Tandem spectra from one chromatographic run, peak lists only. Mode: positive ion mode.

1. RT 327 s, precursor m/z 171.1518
25-100% | 72.0454	83.0867	89.0722	171.1516
0-25% | 52.0563	55.0553	100.1137	135.9382	149.8455

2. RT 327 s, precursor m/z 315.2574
25-100% | 69.0708	81.0710	93.0711	121.1029	139.1137	203.1307	259.1936
0-25% | 55.0553	57.0710	67.0553	71.0508	79.0556	83.0502	95.0870	97.0661	97.1026	107.0871	111.1188	131.0870	149.0981	157.1246	185.1192	227.1216	269.1021	282.0059

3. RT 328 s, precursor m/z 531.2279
25-100% | 84.0456	126.0237	130.0518
0-25% | 55.0552	56.0505	67.0553	79.0555	81.0709	88.0406	91.0554	93.0713	95.0871	105.0713	107.0870	117.0713	119.0876	121.1032	131.0874	133.1029	143.0876	145.1033	159.1183	162.0239	335.2416	460.2590	478.2670	496.2827	531.2267

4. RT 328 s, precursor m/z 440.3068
25-100% | 272.1317	369.2473	387.2580
0-25% | 53.0467	81.0710	93.0709	95.0870	105.0714	107.0872	119.0871	157.1029	159.1184	178.9705	209.1364	244.9327	254.1192	299.2057	351.2375	385.7358	405.2680

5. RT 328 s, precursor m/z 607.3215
25-100% | 148.0778	166.0886	291.1742
0-25% | 106.0666	107.0746	120.0825	124.0776	138.0933	149.0852	164.0728	167.0925	168.1044	180.1045	273.1635	301.1591	303.1734	305.1545	359.1660	482.2349

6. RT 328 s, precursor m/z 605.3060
25-100% | 148.0777	166.0885	299.1431	480.2194
0-25% | 106.0667	120.0825	138.0931	174.0940	180.1046	227.1205	229.1370	240.1277	255.1172	257.1319	271.1472	273.1274	273.1624	287.1432	289.1580	291.1741	301.1586	303.1394	303.1736	305.1534	452.2218	462.2079	481.2257	587.2930

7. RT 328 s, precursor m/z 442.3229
25-100% | 272.1315	371.2629	389.2741
0-25% | 59.0499	79.0553	81.0709	91.0554	93.0710	95.0868	105.0714	107.0870	117.0711	119.0871	131.0875	133.1035	145.1032	147.1189	157.1034	159.1189	161.1357	171.1190	187.1517	199.1510	212.1105	213.1670	239.1830	254.1211	353.2506

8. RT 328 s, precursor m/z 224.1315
25-100% | 79.0553	93.0712	165.0570	224.1311
0-25% | 53.0395	56.0658	58.0662	60.0818	75.0885	76.9237	77.0396	86.9648	91.0555	95.0504	103.0557	113.9650	114.9498	119.0509	121.0665	137.9664	141.9601	155.9763	165.1418	177.9598	200.9749	221.8607

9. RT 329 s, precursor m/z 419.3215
25-100% | 57.0709	71.0866	85.1023	149.0255
0-25% | 64.0117	93.0713	105.0346	121.0301	127.1499	320.1137

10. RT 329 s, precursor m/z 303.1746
25-100% | 124.0776	180.1044
0-25% | 79.0552	96.0821	120.0825	121.0898	134.0982	134.1372	137.0620	138.0932	162.0939	166.0874	179.2179	226.1266	226.9675	243.1520	257.1319	289.1664	303.1751

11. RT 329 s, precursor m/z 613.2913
25-100% | 126.0237	209.1352	337.2563	462.2732	480.2840	498.2954
0-25% | 81.0710	93.0712	95.0867	105.0713	107.0870	119.0873	131.0873	133.1030	143.0875	145.1033	157.1034	159.1190	171.1189	183.1195	185.1352	199.1513	208.0666	211.1512	213.1668	227.1461	319.2468	516.3065

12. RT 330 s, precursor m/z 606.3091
25-100% | 148.0778	166.0886
0-25% | 94.0663	106.0665	120.0827	124.0773	138.0934	149.0816	167.0919	180.1039	229.1358	256.1251	271.1472	273.1631	289.1587	290.1618	291.1736	292.1784	299.1430	300.1469	301.1582	302.1621	452.2166	462.2087	480.2194	481.2241	587.2928	588.2957

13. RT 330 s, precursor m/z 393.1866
25-100% | 212.1100	226.1257	271.1238	393.1857
0-25% | 66.0319	67.0552	69.0710	81.0346	90.8971	93.0704	94.0666	105.0708	107.0507	120.0824	121.0902	122.0616	183.9920	194.0986	198.0937	210.0951	211.1024	234.0904	236.1104	254.1211	255.0920	270.1150	272.1324

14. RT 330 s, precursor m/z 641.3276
25-100% | 180.1044	303.1743
0-25% | 73.0295	96.0824	101.0247	120.0825	121.0906	124.0774	136.1145	138.0931	148.0779	162.0935	166.0887	174.0942	188.1099	205.1002	206.0844	208.1002	216.1049	244.1008	262.1117	273.1278	274.1350	280.1216	290.1062	308.1169	398.2129	456.2201

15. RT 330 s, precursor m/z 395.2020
25-100% | 124.0775	212.1099	226.1257	271.1239	272.1317	395.2014
0-25% | 79.0553	81.0709	93.0711	95.0867	96.0822	105.0713	107.0508	113.0979	117.0717	120.0825	121.0904	150.0934	194.0994	197.0862	198.0945	210.0946	211.1022	236.1100	254.1210	255.0930	270.1157	313.1858

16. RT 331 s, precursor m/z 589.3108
25-100% | 333.1881	346.1956	348.2115	464.2236	465.2312	589.3102
0-25% | 108.0825	121.0903	136.0780	173.1102	180.1038	211.1260	212.1314	253.1380	299.1410	301.1586	303.1408	304.1483	318.1643	332.1800	343.1700	345.1876	392.2032	405.2087	406.2178	421.2416	466.2408	494.2582

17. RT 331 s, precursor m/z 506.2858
25-100% | 355.2678	373.2784
0-25% | 60.0454	67.0552	79.0553	81.0711	85.0661	91.0554	93.0712	95.0871	105.0714	107.0868	119.0871	121.1031	131.0874	133.1037	135.1189	145.1039	147.1194	157.1036	159.1191	161.1349	173.1350	185.1355	199.1515	213.1671	227.1825	319.2477

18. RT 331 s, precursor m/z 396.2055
25-100% | 124.0775	212.1099	226.1256	271.1237	272.1295	273.1349	396.2046
0-25% | 79.0551	81.0708	108.0821	120.0825	121.0901	125.0808	150.0934	194.0985	195.1024	196.1141	197.0859	198.0938	199.0977	210.0937	211.1008	213.1134	227.1292	254.1203	255.0927	255.1243	270.1154

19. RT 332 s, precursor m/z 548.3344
25-100% | 109.1028	397.3154	415.3257	468.3750
0-25% | 67.0552	69.0709	79.0553	81.0710	93.0712	95.0867	105.0713	107.0872	119.0872	121.1031	126.0240	133.1030	143.0876	145.1031	147.1187	157.1031	159.1191	171.1192	173.1345	197.1349	225.1668	379.3044	433.3377	451.3503

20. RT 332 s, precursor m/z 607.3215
25-100% | 148.0778	166.0886	180.1044	291.1742
0-25% | 106.0666	120.0825	124.0775	138.0932	149.0855	164.0728	168.1042	245.1305	257.1317	273.1632	287.1428	301.1588	303.1745	305.1540	359.1647	482.2339

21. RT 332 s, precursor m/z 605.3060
25-100% | 148.0777	166.0887	180.1044	299.1433	480.2194	587.2928
0-25% | 106.0668	120.0826	122.0621	124.0775	138.0938	164.0729	211.1268	227.1208	239.1210	240.1274	255.1159	271.1486	287.1431	289.1592	291.1733	301.1590	303.1374	303.1727	305.1543	330.1651	452.2238	462.2075

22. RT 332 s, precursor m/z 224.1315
25-100% | 79.0554	93.0712	165.0569	224.1312
0-25% | 53.0397	58.0662	60.0818	72.9379	77.0397	91.0556	95.0505	103.0559	105.0457	113.9653	119.0509	121.0666	141.9606	155.9767	177.9599	200.9750

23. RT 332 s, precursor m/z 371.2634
25-100% | 353.2520	371.2628
0-25% | 55.0552	67.0554	79.0553	81.0710	91.0553	93.0710	95.0867	105.0715	107.0870	119.0874	121.1030	131.0873	133.1030	143.0872	145.1034	147.1186	157.1034	159.1190	169.1037	171.1192	183.1201	185.1351	197.1353	199.1504	211.1511	299.2034

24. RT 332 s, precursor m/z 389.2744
25-100% | 353.2519	371.2621
0-25% | 55.0553	79.0552	81.0708	91.0555	93.0711	95.0867	101.0608	105.0709	107.0870	119.0871	121.1027	143.0878	145.1032	147.1186	157.1037	159.1192	171.1187	173.1350	183.1196	197.1349	223.9683	227.1468	235.1507	245.1566	311.2080	335.2410

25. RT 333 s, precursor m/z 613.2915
25-100% | 126.0237	209.1354	337.2565	462.2731	480.2840	498.2951
0-25% | 55.0553	81.0710	93.0713	95.0869	105.0714	107.0870	119.0872	131.0875	133.1031	143.0874	145.1031	157.1034	159.1190	171.1191	183.1195	185.1348	199.1511	208.0669	213.1667	227.1458	319.2461	516.3038

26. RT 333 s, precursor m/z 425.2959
25-100% | 353.2519	371.2626
0-25% | 55.0552	67.0554	79.0553	81.0709	91.0555	93.0712	95.0868	105.0713	107.0871	117.0715	119.0875	121.1029	131.0872	143.0875	145.1029	157.1032	159.1189	183.1193	185.1353	197.1354	199.1506	211.1503	225.1668	271.1724	299.2036	335.2422

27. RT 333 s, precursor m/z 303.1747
25-100% | 180.1044	243.1524	303.1741
0-25% | 79.0552	106.0666	108.0822	120.0825	121.0901	124.0774	134.0983	138.0933	148.0777	162.0933	166.0887	174.0938	198.1302	213.1052	214.1127	215.1205	215.1570	226.1261	228.1285	229.1363	230.1447	257.1315	267.1535	285.1636	288.1481

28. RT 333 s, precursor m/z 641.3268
25-100% | 180.1044	303.1743
0-25% | 81.0706	96.0822	120.0824	124.0773	138.0932	148.0781	161.0374	162.0934	166.0878	174.0932	183.9993	206.0838	208.0992	215.1202	216.1049	244.0982	262.1111	274.1342	280.1228	285.1329	301.1561	308.1163	393.1668	398.2131	498.2299	630.1190

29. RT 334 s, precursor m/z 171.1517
25-100% | 72.0454	83.0867	89.0722	171.1514
0-25% | 52.0656	55.0553	72.0818	89.9409	100.0746	100.1133	119.9034	142.1483

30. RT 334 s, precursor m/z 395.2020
25-100% | 124.0775	212.1098	226.1256	271.1238	272.1316	395.2016
0-25% | 79.0553	93.0713	96.0822	105.0715	107.0744	108.0824	120.0826	121.0905	150.0928	164.0729	194.0991	196.1147	197.0863	198.0941	210.0941	211.1017	236.1103	254.1201	255.0932	270.1169	313.1862	331.1985

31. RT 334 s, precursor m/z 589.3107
25-100% | 333.1874	343.1689	346.1953	348.2115	464.2243	465.2323	589.3088
0-25% | 108.0824	121.0907	130.0516	136.0774	164.0724	166.0881	180.1046	211.1257	225.1419	255.1144	297.1285	299.1431	318.1628	332.1797	392.2018	404.1994	405.2090	406.2183	421.2411	447.2240	466.2414

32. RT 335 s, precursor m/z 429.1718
25-100% | 301.1592	429.1707
0-25% | 55.0190	66.9865	82.9886	96.8631	101.0245	121.1012	143.1074	163.1365	176.0035	241.1358	255.1518	269.1318	271.1143	273.1596	284.1557	285.1282	328.1447	329.1547	401.1797	411.4176

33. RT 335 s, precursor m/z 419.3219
25-100% | 57.0709	71.0866	85.1024	149.0254
0-25% | 56.9407	57.0296	73.0333	118.9364	119.0502	121.0303	127.1500	354.0232	389.4435	416.7790

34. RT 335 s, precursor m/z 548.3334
25-100% | 109.1028	379.3039	397.3153	415.3262	468.3748
0-25% | 67.0553	69.0711	79.0553	81.0710	93.0713	95.0868	105.0714	107.0872	119.0873	121.1030	131.0872	133.1033	143.0872	145.1031	147.1187	157.1033	159.1196	171.1190	173.1348	183.1192	225.1665	253.1988	269.1945

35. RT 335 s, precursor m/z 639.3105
25-100% | 148.0777	166.0885	180.1044	209.1316	301.1580	431.1873
0-25% | 55.0190	58.0715	94.9746	124.0776	138.0941	162.0947	164.1090	174.0934	206.0833	216.1050	229.1361	271.1517	273.1297	273.1630	302.1617	308.1157	342.1389	371.1638	413.1812	429.1725	458.0665

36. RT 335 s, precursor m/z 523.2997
25-100% | 398.2127
0-25% | 67.0553	81.0709	84.0275	88.0404	95.0869	105.0714	109.1029	120.0823	124.0770	134.0985	150.8676	162.0937	205.1004	215.1209	229.1390	274.1346	335.7184	523.2927

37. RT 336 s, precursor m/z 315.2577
25-100% | 69.0708	93.0711	121.1030	139.1135	203.1304	259.1936
0-25% | 55.0551	60.9700	67.0553	79.0552	81.0709	82.9510	83.0501	86.0977	92.0093	95.0868	97.0660	97.1023	107.0873	111.1183	120.0825	149.0988	157.1243	167.1090	185.1198	205.9117	251.2323	272.0779

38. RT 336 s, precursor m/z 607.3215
25-100% | 148.0778	166.0886	180.1044	301.1588
0-25% | 106.0666	120.0825	122.0615	124.0774	138.0932	164.0729	214.1492	227.1211	241.1364	242.1446	245.1316	259.1491	273.1638	287.1436	291.1744	299.1433	302.1614	303.1402	303.1743	305.1540	359.1640	464.2232	482.2337	589.3078

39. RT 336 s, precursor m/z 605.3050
25-100% | 148.0778	166.0885	180.1044	299.1433	301.1587	303.1729
0-25% | 106.0664	120.0826	124.0774	138.0932	164.0725	215.1200	227.1207	240.1285	243.1158	243.1525	255.1161	257.1298	273.1620	285.1274	287.1439	289.1577	302.1653	303.1391	305.1547	468.2184	480.2212	587.2939

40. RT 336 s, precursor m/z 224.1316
25-100% | 93.0712	165.0570	224.1312
0-25% | 53.0394	56.9431	58.0662	60.0818	73.0657	77.0395	79.0553	91.0555	95.0504	103.0559	113.9652	119.0510	121.0666	137.9654	141.9604	155.9765	156.9849	159.9717	195.8476	200.9755

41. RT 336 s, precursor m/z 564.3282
25-100% | 413.3102	431.3213
0-25% | 67.0553	79.0553	81.0710	91.0555	93.0713	95.0869	105.0714	107.0870	109.1028	119.0874	121.1029	131.0872	133.1029	135.1187	143.0877	145.1033	147.1190	159.1189	161.1349	171.1193	173.1348	199.1511	213.1668	227.1826	255.2138	395.3000

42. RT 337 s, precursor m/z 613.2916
25-100% | 126.0237	209.1355	337.2570	462.2734	480.2842	498.2952
0-25% | 81.0710	93.0710	95.0869	105.0714	107.0870	109.1027	119.0874	131.0874	133.1035	145.1033	157.1031	159.1190	171.1196	183.1194	185.1349	199.1510	208.0665	213.1664	227.1465	227.1817	319.2460	516.3051

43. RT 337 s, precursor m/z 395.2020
25-100% | 212.1100	226.1258	271.1238	272.1317	395.2016
0-25% | 55.0552	67.0552	79.0552	81.0706	91.0548	93.0709	95.0870	96.0819	105.0712	107.0508	120.0826	121.0902	124.0776	131.0865	196.1146	197.0864	198.0941	208.1162	210.0946	254.1206	255.0918	270.1156	289.1578

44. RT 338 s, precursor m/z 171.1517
25-100% | 72.0454	83.0866	89.0722	171.1516
0-25% | 50.0700	55.0553	63.0414	89.9406	90.0944	90.9817	100.1135	114.0703	130.9689

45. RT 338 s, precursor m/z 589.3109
25-100% | 333.1878	343.1693	346.1959	348.2126	464.2245	465.2310	589.3096
0-25% | 93.0717	108.0824	120.0826	121.0907	136.0782	164.0721	180.1041	211.1252	225.1418	253.1362	299.1438	301.1587	315.8149	318.1650	332.1786	344.1983	392.2012	405.2095	406.2168	421.2436	466.2365

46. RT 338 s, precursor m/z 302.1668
25-100% | 243.1523	302.1659
0-25% | 50.8955	55.0553	86.0972	97.0665	99.0450	123.0823	128.8387	131.8544	199.0898	213.1056	214.1123	227.1212	228.1283	229.1379	287.1423

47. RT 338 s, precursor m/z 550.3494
25-100% | 381.3200	399.3308	417.3415
0-25% | 67.0553	79.0553	81.0710	91.0555	93.0712	95.0868	105.0713	107.0870	109.1027	119.0873	121.1028	131.0875	133.1030	145.1032	147.1189	157.1034	159.1191	161.1346	171.1193	173.1351	185.1349	199.1507	213.1667	227.1821	255.2138

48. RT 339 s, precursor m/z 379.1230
25-100% | 165.0206	183.0315	285.0795
0-25% | 55.0188	79.0552	81.0347	81.0708	91.0554	93.0714	95.0511	98.0813	107.0507	121.0662	127.0506	137.0255	141.0202	147.0462	153.0205	191.0368	199.8915	273.0798	379.1227

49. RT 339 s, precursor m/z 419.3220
25-100% | 57.0709	71.0865	85.1024	149.0254
0-25% | 55.0552	74.9249	81.0712	93.0711	95.1090	121.0301	127.1500	131.0883

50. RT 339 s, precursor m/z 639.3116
25-100% | 124.0775	301.1587	429.1708	431.1871
0-25% | 101.0248	148.0780	162.0936	164.1093	166.0885	180.1046	209.1323	213.1061	214.1478	227.1207	229.1372	241.1376	257.1695	269.1300	273.1631	283.1499	289.1594	303.1392	328.1458	329.1555	371.1641	413.1774	516.2387	639.3121

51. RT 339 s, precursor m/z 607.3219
25-100% | 148.0778	166.0886	180.1044	291.1742	301.1587
0-25% | 106.0667	120.0824	124.0775	138.0934	164.0731	214.1498	227.1206	228.1281	231.1520	241.1360	245.1320	273.1642	287.1425	302.1635	303.1737	305.1549	317.1524	356.3804	359.1621	464.2232	470.2359	482.2358	589.3112

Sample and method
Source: Mus musculus
MS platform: Q Exactive
Dataset: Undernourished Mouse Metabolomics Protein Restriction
